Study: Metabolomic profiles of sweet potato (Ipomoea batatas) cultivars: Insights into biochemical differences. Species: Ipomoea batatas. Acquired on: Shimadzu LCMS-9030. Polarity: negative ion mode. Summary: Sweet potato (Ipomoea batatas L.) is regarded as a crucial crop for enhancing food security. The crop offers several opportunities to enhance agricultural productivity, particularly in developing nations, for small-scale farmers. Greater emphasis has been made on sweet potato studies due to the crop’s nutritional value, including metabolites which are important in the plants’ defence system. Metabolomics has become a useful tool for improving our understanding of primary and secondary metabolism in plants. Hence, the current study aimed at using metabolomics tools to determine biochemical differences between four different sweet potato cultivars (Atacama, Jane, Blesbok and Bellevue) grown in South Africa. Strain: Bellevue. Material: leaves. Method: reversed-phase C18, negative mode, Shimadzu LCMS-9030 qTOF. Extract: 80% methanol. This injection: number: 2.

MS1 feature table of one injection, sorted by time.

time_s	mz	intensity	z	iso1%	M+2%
98	353.211	2.2e3	-	-	-
99	316.076	9.9e2	-	-	-
100	367.001	9.8e2	-	-	-
100	375.031	1.4e3	-	-	-
100	641.153	1.1e3	-	-	-
100	373.034	3.6e3	-	-	-
100	383.062	1.6e3	-	-	-
101	803.213	9.6e2	-	-	-
101	353.199	1.2e3	-	-	-
101	447.115	3.3e3	1	23	-
101	337.057	9.6e2	-	-	-
101	367.003	9.4e2	-	-	-
102	219.051	1.8e3	-	-	-
102	299.078	1.4e3	-	-	-
102	351.049	1.3e3	-	-	-
102	353.048	1.1e3	-	-	-
103	285.062	2.9e3	1	24	-
103	404.084	1.0e3	-	-	-
103	315.072	3.9e3	-	-	-
103	378.069	1.0e3	-	-	-
104	467.120	2.1e3	-	-	-
104	343.095	1.2e3	-	-	-
106	653.178	1.1e3	-	-	-
107	408.077	1.4e3	-	-	-
107	341.191	1.1e3	-	-	-
107	627.158	1.6e3	-	-	-
107	409.077	1.7e3	-	-	-
107	366.005	1.4e3	-	-	-
108	504.145	2.3e3	1	51	-
109	366.999	1.3e3	-	-	-
109	565.117	9.0e2	-	-	-
109	559.102	9.5e2	-	-	-
109	443.120	1.8e3	-	-	-
110	519.113	2.2e3	1	35	-
110	529.119	1.8e3	-	-	-
110	514.122	1.2e3	-	-	-
110	499.106	1.6e3	-	-	-
110	490.104	9.1e2	-	-	-
110	790.215	1.8e3	-	-	-
111	507.137	1.4e3	-	-	-
111	462.134	3.3e3	-	-	-
113	773.216	1.1e3	-	-	-
114	173.045	2.7e3	-	-	-
114	763.211	1.7e3	1	40	-
115	379.066	3.7e3	-	-	-
115	515.141	3.7e3	1	31	-
115	369.032	1.5e3	-	-	-
116	312.081	3.7e3	-	-	-
116	396.055	1.1e3	-	-	-
117	488.106	2.0e3	-	-	-
117	313.084	9.1e2	-	-	-
118	229.156	9.6e2	-	-	-
118	319.083	1.5e3	-	-	-
119	497.130	3.7e3	1	28	-
119	489.100	2.6e3	-	-	-
120	339.130	1.4e3	-	-	-
120	335.077	1.3e3	-	-	-
121	343.103	1.1e3	-	-	-
121	327.046	1.1e3	-	-	-
122	325.049	3.1e3	-	-	-
122	344.100	9.5e2	-	-	-
122	357.059	2.4e3	-	-	-
123	343.102	9.4e2	-	-	-
125	177.019	1.0e3	-	-	-
125	405.060	1.8e3	-	-	-
126	126.905	1.2e3	-	-	-
126	371.093	1.2e3	-	-	-
126	407.059	9.9e2	-	-	-
126	329.088	1.1e3	-	-	-
127	353.210	1.3e3	-	-	-
129	451.059	9.7e2	-	-	-
131	511.110	1.2e3	-	-	-
131	377.066	1.3e3	-	-	-
131	369.180	9.8e2	-	-	-
132	729.168	9.8e2	-	-	-
132	353.197	1.7e3	-	-	-
132	495.114	1.2e3	-	-	-
133	728.199	9.4e2	-	-	-
133	375.070	3.4e3	-	-	-
135	727.196	2.3e3	-	-	-
135	369.209	1.4e3	-	-	-
135	421.076	1.6e3	-	-	-
135	307.026	1.2e3	-	-	-
135	745.161	1.2e3	-	-	-
136	179.035	1.0e3	-	-	-
136	377.066	9.7e2	-	-	-
136	707.184	2.7e3	1	45	-
136	355.094	2.3e3	-	-	-
136	723.180	2.0e3	-	-	-
137	724.183	9.9e2	-	-	-
137	120.996	1.8e3	-	-	-
138	493.099	2.0e3	-	-	-
138	415.089	9.6e2	-	-	-
138	451.061	9.4e2	-	-	-
138	740.179	1.1e3	-	-	-
139	353.210	2.1e3	-	-	-
139	459.053	1.2e3	-	-	-
139	208.054	1.2e3	-	-	-
139	655.136	1.1e3	-	-	-
139	438.073	1.6e3	-	-	-
140	739.174	2.8e3	-	-	-
140	391.065	2.3e3	-	-	-
140	371.089	2.0e3	-	-	-
140	761.155	1.6e3	1	35	-
140	468.001	1.2e3	-	-	-
141	285.044	2.9e3	-	-	-
141	403.162	1.3e3	-	-	-
141	439.071	9.6e2	-	-	-
141	467.056	1.6e3	-	-	-
141	300.081	1.2e3	-	-	-
141	369.183	1.6e3	-	-	-
142	427.042	1.7e3	-	-	-
142	369.197	1.3e3	-	-	-
142	491.142	9.2e2	-	-	-
142	365.061	9.0e2	-	-	-
142	669.169	9.0e2	-	-	-
142	295.082	9.5e2	-	-	-
143	137.024	2.1e3	-	-	-
144	367.065	2.7e3	-	-	-
145	399.040	1.3e3	-	-	-
145	369.183	9.5e2	-	-	-
146	327.072	1.1e3	-	-	-
146	527.141	1.3e3	-	-	-
148	501.162	1.0e3	-	-	-
148	705.169	1.2e3	-	-	-
148	545.152	9.1e2	-	-	-
148	641.170	1.1e3	-	-	-
148	332.060	1.1e3	-	-	-
148	329.088	1.3e3	-	-	-
148	313.093	9.0e2	-	-	-
150	342.089	2.3e3	-	-	-
150	153.019	1.1e3	-	-	-
150	365.064	1.4e3	-	-	-
150	303.051	9.8e2	-	-	-
151	501.081	1.3e3	-	-	-
157	399.094	1.4e3	-	-	-
158	517.157	9.8e2	-	-	-
160	385.114	1.1e3	-	-	-
160	485.092	9.3e2	-	-	-
161	418.108	1.9e3	-	-	-
166	451.125	1.8e3	-	-	-
167	344.107	2.8e3	-	-	-
168	325.093	3.1e3	-	-	-
168	411.091	2.9e3	-	-	-
169	641.154	1.6e3	1	34	-
170	540.122	1.4e3	-	-	-
170	566.138	9.4e2	-	-	-
171	803.226	2.0e3	-	-	-
171	353.146	1.2e3	-	-	-
172	505.147	2.0e3	-	-	-
172	384.102	1.1e3	-	-	-
172	369.029	2.1e3	-	-	-
172	571.129	1.7e3	-	-	-
173	485.131	2.9e3	-	-	-
173	525.124	1.8e3	-	-	-
173	409.076	2.5e3	-	-	-
173	601.111	1.0e3	-	-	-
173	247.022	1.4e3	-	-	-
174	503.275	1.4e3	-	-	-
174	411.989	2.5e3	1	21	-
175	359.077	1.5e3	-	-	-
175	437.043	1.1e3	-	-	-
175	411.047	1.9e3	-	-	-
175	697.196	1.5e3	-	-	-
176	515.142	3.6e3	-	-	-
176	443.058	1.7e3	-	-	-
176	717.166	1.5e3	-	-	-
176	353.221	3.8e3	-	-	-
176	879.220	1.2e3	-	-	-
177	541.117	2.1e3	-	-	-
177	473.040	1.7e3	-	-	-
177	586.043	2.5e3	1	29	-
177	751.148	1.2e3	-	-	-
177	707.347	2.9e3	-	-	-
177	708.042	1.0e3	-	-	-
177	391.045	9.1e2	-	-	-
178	533.130	1.5e3	-	-	-
178	353.621	1.4e3	-	-	-
178	708.370	2.4e3	-	-	-
178	707.895	1.2e3	-	-	-
178	516.145	1.1e3	-	-	-
178	707.744	9.3e2	-	-	-
178	708.347	3.2e3	-	-	-
178	708.940	1.2e3	-	-	-
178	708.704	9.4e2	-	-	-
178	707.946	2.0e3	-	-	-
179	708.101	1.6e3	-	-	-
179	353.368	1.4e3	-	-	-
179	353.401	9.8e2	-	-	-
179	708.593	1.5e3	-	-	-
179	707.522	1.4e3	-	-	-
179	707.472	2.3e3	-	-	-
179	707.787	1.2e3	-	-	-
179	729.305	1.1e3	-	-	-
179	708.453	1.6e3	-	-	-
180	708.018	1.4e3	-	-	-
180	708.542	1.4e3	-	-	-
180	707.923	1.4e3	-	-	-
180	708.405	1.6e3	-	-	-
180	707.653	1.4e3	-	-	-
